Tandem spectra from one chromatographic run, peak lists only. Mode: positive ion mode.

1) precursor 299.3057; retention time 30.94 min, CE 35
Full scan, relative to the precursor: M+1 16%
# >50%
282.2980

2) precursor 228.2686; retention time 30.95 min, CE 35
# >50%
175.1950	193.1615	210.2596	211.1312
# 20-50%
187.1333
# 5-20%
94.8869	114.8871	130.1113	151.0563	163.1429	212.2550	215.8224
# <5%
88.0467	99.0216	122.0999	127.9483	166.0107

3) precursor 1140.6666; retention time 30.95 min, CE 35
# >50%
1082.5725
# 20-50%
1122.5831
# 5-20%
1081.8287
# <5%
880.2568	1011.5981	1054.3987	1083.4966	1094.6892	1112.5518	1123.4757

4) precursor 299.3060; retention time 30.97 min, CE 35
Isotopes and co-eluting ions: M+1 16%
# >50%
282.2910

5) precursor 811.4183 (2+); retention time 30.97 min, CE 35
# >50%
680.2295	736.7330
# 20-50%
737.3829
# 5-20%
666.2145	680.9819	722.8198	728.0074	788.3033	789.0204	794.0738	1065.4246	1066.4839	1164.6450	1165.5404	1166.4858	1222.5173
# <5%
666.9561	723.5010	793.1500	802.1317	995.3647	1221.4911

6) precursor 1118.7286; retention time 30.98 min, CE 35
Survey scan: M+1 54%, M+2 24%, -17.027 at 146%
# >50%
640.3007	1028.9816	1086.0610	1100.7394
# 20-50%
765.7284	806.0360	1023.1932
# 5-20%
776.3259

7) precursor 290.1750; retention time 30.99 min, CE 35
# >50%
177.2256	200.1607	208.7637	249.0458	272.2350	280.8824
# 20-50%
163.0598	177.9897	191.1724	195.2151	196.1883	201.0447	208.1565	218.0212	226.1488	228.0753	231.1125	233.0737	238.9915	245.0324	259.9427	266.8156

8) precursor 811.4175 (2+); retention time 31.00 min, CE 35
# >50%
736.7473
# 20-50%
680.2454	737.4669	1165.5388
# 5-20%
666.4589	680.9974	722.8214	728.0703	788.3502	788.9732	793.8641	1066.4487	1164.4307	1166.5784	1222.5657
# <5%
665.7830	723.5906	793.2189	995.5142	1065.5181	1221.5876	1223.5437

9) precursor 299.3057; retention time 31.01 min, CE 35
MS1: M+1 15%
# >50%
282.3010

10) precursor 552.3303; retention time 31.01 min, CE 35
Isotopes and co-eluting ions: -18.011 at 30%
# >50%
184.1197	534.2148
# 20-50%
516.2781	518.2511
# 5-20%
324.3525	325.3198	434.2964	498.1528	535.1055
# <5%
210.1847	381.7454	405.3445	435.3849	438.7402	470.4172	473.8289	481.4857	486.5739	495.3578	500.0322	540.6124	542.7708

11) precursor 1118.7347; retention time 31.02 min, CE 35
# >50%
908.7432	966.2587	1015.9590	1082.1499	1086.7094	1090.3315
# 20-50%
340.1830	681.4724	724.2377	944.3752	956.1031	1068.9438

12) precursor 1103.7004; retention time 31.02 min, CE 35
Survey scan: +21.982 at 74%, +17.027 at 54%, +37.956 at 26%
# >50%
665.2495	666.2195	667.2548	1085.5287
# 20-50%
487.2950	648.3318	649.3932	1045.2732
# 5-20%
339.1499	456.2692	485.5697	486.2564	504.2427	599.5731	607.3851	608.5941	609.3335	633.4624	647.4755	892.3896	893.4445	971.8793

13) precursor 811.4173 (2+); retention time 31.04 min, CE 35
# >50%
680.2382	736.7809
# 20-50%
737.5867	788.5439
# 5-20%
666.1816	680.9825	723.0214	793.5959	1066.4663	1164.4893	1165.5269	1222.5123
# <5%
666.8648	727.8541	728.7363	794.5560	802.0447	995.4305	1065.4674	1137.4860	1166.5725	1221.5388

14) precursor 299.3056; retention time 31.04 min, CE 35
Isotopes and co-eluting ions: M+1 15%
# >50%
282.2327

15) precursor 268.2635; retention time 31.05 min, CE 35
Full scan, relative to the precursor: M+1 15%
# >50%
239.9083	251.1804
# 20-50%
166.0697	201.9230	203.8791	250.0968
# 5-20%
121.1517	168.0835	174.0521	187.1647	192.9612	223.0773	225.0632	226.2697	239.2385	241.2792
# <5%
167.1624	196.8297

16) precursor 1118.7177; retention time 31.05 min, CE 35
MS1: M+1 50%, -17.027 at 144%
# >50%
938.2305	964.6411	1081.8051
# 20-50%
758.3188	775.0869	854.4663	1082.5171	1101.4580
# 5-20%
535.1230	665.1709	919.9454	951.3094	1020.6174	1073.3440	1098.4957

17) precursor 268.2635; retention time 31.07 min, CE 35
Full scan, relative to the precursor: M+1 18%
# >50%
239.9691
# 20-50%
240.9244	250.2765
# 5-20%
118.9836	136.1722	175.8911	187.1036	201.9581	204.0977	212.0828	222.9587	237.0371	251.2362
# <5%
233.2505

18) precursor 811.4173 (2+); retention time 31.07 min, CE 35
# >50%
736.9738
# 20-50%
680.1910	680.9382
# 5-20%
666.2272	723.2458	736.3226	737.8962	788.3210	788.9268	794.0571	1066.4780	1164.5012	1165.5161	1166.5580	1222.5172
# <5%
666.8901	728.0658	793.3241	802.1367	995.3594	1065.4017	1223.5264

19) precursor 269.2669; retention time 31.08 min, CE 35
# >50%
251.1898
# 20-50%
209.1799
# 5-20%
159.0218	171.2148	183.1448	205.8555	227.2403	228.2898	240.8461
# <5%
96.0191	134.9362	155.1890	197.0166	232.9462

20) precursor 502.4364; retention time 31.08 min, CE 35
# >50%
235.2579
# 20-50%
268.2397
# <5%
222.2334	292.3276	309.8239	326.2342	348.1526	352.6956	354.7300	366.6751	369.3878	375.1087	387.9352	407.0113	443.4472	452.8244	455.9923	457.7979	483.9222	485.0222	486.8012	490.9115

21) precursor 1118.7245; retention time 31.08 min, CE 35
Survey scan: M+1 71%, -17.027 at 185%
# >50%
956.4675	972.3468	1086.3145	1090.5503
# 20-50%
467.2610	1020.8309	1058.6818	1082.2102	1099.3430
# 5-20%
695.2948	1003.2469

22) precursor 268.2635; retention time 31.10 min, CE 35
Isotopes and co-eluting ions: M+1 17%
# >50%
240.0477	250.0725
# 20-50%
232.9701	250.7326	258.7127

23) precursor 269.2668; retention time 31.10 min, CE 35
# >50%
250.9059
# 20-50%
109.1321	213.1337	241.9802
# 5-20%
221.1463

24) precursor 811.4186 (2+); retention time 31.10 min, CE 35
# >50%
680.2300	737.0630
# 20-50%
736.4453
# 5-20%
666.5272	680.9749	723.0280	727.8926	737.9676	788.3039	789.0354	793.6852	1066.4183	1164.5669	1165.5569	1222.4895
# <5%
802.0466	994.4678	995.3897	1065.4789	1166.6001	1221.7026	1223.5410

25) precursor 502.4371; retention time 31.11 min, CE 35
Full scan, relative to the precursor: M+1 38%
# >50%
235.2545	268.3003
# 5-20%
234.2260	326.3079	376.0017	387.3311	388.6936	472.9972	484.0628	485.3000
# <5%
219.2768	292.3082	321.3183	427.4657	437.8478	442.4218	457.3561	466.7081	469.1232	471.4269	478.5230	482.1205

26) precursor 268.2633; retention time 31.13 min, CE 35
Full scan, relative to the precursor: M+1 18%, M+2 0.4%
# >50%
149.0859	168.1773	204.1475	250.0110
# 20-50%
81.0828	159.0069

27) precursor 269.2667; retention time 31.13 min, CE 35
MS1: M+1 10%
# >50%
251.2505
# 20-50%
141.0279	209.1758
# 5-20%
121.1511	200.0735	204.7941	241.1297	252.0866

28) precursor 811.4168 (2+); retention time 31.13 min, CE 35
# >50%
736.8898
# 20-50%
680.2331
# 5-20%
666.2017	680.9927	722.8139	728.0463	788.3440	789.0817	793.6332	1066.4374	1164.4730	1165.5360	1166.4608	1222.5146
# <5%
308.1770	666.9301	723.6263	738.0198	995.4668	1065.5519	1221.5994	1223.6230

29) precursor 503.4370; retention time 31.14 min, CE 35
# >50%
235.2815	236.1962	268.3361
# 20-50%
250.3087	269.2484	485.1219
# 5-20%
222.2260	252.8410	275.2401	284.1263	293.1679	364.3334	369.1248	374.3279	383.0690	407.2785	408.9593	473.2726	478.3593	479.4783	488.7947	489.8911

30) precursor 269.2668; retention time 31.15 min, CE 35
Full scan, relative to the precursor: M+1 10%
# >50%
241.0777	250.8547
# 20-50%
153.0500	167.8793
# 5-20%
194.9338	226.9745

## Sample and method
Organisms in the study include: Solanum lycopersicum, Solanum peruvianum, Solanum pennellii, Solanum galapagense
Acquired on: LTQ-FT (Thermo Fisher Scientific)
Sample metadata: tissue: fruit; cultivar: LA1777; organism: Solanum habrochaites
Dataset: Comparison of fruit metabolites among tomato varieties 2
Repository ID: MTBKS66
